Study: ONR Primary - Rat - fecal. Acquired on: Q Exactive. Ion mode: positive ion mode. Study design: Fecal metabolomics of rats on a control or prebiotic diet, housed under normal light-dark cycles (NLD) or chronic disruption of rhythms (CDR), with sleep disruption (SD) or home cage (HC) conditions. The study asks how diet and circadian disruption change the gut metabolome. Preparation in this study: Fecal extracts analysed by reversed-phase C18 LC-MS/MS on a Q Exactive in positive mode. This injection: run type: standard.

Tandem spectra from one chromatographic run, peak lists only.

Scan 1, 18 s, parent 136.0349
[76.933,15] [84.960,13] [90.948,7] [97.007,10] [99.003,15] [113.019,44] [117.959,12] [121.966,10] [122.019,100] [136.035,33]

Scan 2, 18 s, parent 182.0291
[72.937,19] [113.964,36] [116.965,12] [130.982,17] [131.974,17] [141.959,11] [144.997,9] [156.998,7] [159.013,100] [159.969,13]

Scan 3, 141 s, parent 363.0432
[89.114,4] [95.061,5] [97.870,4] [201.824,5] [208.039,24] [226.049,7] [335.047,45] [353.060,100] [363.043,45]

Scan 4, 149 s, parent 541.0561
[68.050,5] [91.928,3] [108.044,16] [126.827,4] [153.060,4] [156.011,100] [271.032,43] [341.838,4] [351.120,4] [381.903,4]

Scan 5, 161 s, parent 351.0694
[98.061,3] [173.096,3] [205.085,92] [351.069,100]

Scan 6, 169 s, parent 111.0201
[70.942,45] [70.958,13] [77.999,14] [87.004,100] [88.004,31] [88.953,14] [88.968,3] [89.002,5] [96.009,8] [97.010,18]

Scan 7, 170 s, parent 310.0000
[56.053,10] [179.079,14] [186.907,12] [238.086,63] [282.076,74] [310.002,100]

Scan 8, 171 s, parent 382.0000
[53.528,6] [74.652,7] [90.326,7] [141.559,11] [340.976,31] [358.989,100] [377.000,10]

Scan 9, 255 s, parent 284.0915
[80.948,3] [144.829,2] [228.103,4] [237.908,3] [255.073,2] [284.092,100]

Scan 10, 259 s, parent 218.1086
[202.078,2] [203.086,26] [204.090,1] [218.109,100]

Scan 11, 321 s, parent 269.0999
[184.112,12] [185.115,4] [212.107,28] [213.110,10] [240.102,2] [269.100,100]

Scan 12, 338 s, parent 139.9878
[56.965,14] [57.935,16] [74.097,22] [98.961,9] [116.972,100] [139.988,5]

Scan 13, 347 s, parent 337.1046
[53.920,2] [81.063,2] [183.136,2] [205.908,2] [309.218,2] [337.103,100]

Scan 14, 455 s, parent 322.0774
[64.978,4] [184.889,3] [281.051,10] [283.029,15] [299.061,100] [300.061,15]

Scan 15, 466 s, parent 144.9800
[62.929,19] [103.956,13] [121.966,100] [144.982,5]

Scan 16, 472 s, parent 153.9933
[71.941,100] [72.937,22] [89.002,74] [90.001,20] [98.007,40] [101.011,18] [112.967,84] [113.964,35] [130.977,27] [131.974,14]

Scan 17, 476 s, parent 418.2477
[56.905,5] [64.978,8] [92.061,5] [203.940,5] [276.136,5] [403.175,9] [403.224,100] [404.228,7] [418.247,81]

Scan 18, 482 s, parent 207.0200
[115.964,100] [116.972,5] [133.975,29] [156.991,4] [165.991,8] [184.002,12]

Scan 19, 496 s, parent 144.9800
[62.929,20] [103.956,14] [121.966,100] [144.982,5]

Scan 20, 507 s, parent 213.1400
[88.076,33] [121.957,39] [129.048,19] [139.967,12] [140.986,10] [145.043,34] [148.945,8] [172.976,11] [195.132,16] [213.142,100]

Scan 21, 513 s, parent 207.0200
[115.964,100] [116.972,4] [133.975,32] [156.991,5] [165.991,7] [184.002,12]

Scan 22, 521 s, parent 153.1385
[71.941,9] [88.004,16] [89.002,45] [97.009,11] [98.007,26] [100.014,12] [101.011,8] [112.018,10] [117.960,11] [153.139,100]

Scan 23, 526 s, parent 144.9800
[62.929,19] [103.956,16] [121.966,100] [144.982,4]

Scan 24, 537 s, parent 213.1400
[64.013,7] [88.076,29] [113.909,10] [121.957,16] [129.048,17] [145.043,18] [167.967,9] [194.235,9] [195.132,13] [213.141,100]

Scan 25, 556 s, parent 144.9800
[62.929,17] [103.955,12] [121.966,100] [144.982,6]

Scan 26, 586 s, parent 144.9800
[62.929,18] [103.956,12] [121.966,100] [144.982,6]

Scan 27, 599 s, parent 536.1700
[73.047,13] [91.057,21] [149.045,16] [167.056,39] [195.970,14] [263.958,10] [281.051,13] [299.061,100] [300.063,14] [344.976,13]

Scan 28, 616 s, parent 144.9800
[62.929,19] [103.956,13] [121.966,100] [144.982,6]

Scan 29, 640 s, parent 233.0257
[77.981,6] [87.977,50] [104.008,100] [105.004,12] [107.848,5] [130.033,7] [147.014,14] [187.883,9] [210.899,8]

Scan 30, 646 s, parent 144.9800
[62.929,19] [103.956,14] [121.966,100] [144.982,5]

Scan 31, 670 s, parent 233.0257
[78.939,6] [87.977,38] [89.075,5] [104.008,100] [105.004,13] [128.899,6] [147.014,22] [187.883,7]

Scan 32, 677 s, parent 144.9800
[62.929,19] [103.955,13] [121.966,100] [144.982,5]

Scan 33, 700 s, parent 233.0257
[87.977,57] [104.008,100] [105.004,19] [147.014,24] [176.093,5] [187.883,10] [210.900,7]

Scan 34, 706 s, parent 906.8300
[90.977,35] [158.964,47] [226.952,100] [294.939,4] [362.927,13] [430.913,9]

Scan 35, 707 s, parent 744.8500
[64.978,60] [90.977,6] [158.964,6] [200.952,100] [226.952,6] [336.927,22] [404.915,4]

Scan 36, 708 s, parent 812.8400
[64.978,60] [90.977,10] [158.964,9] [200.952,100] [226.952,11] [336.927,29] [404.914,9]

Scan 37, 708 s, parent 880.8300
[64.978,45] [90.977,14] [158.964,5] [200.952,100] [226.951,5] [336.927,15] [368.412,4] [388.836,3] [404.914,6] [692.403,3]
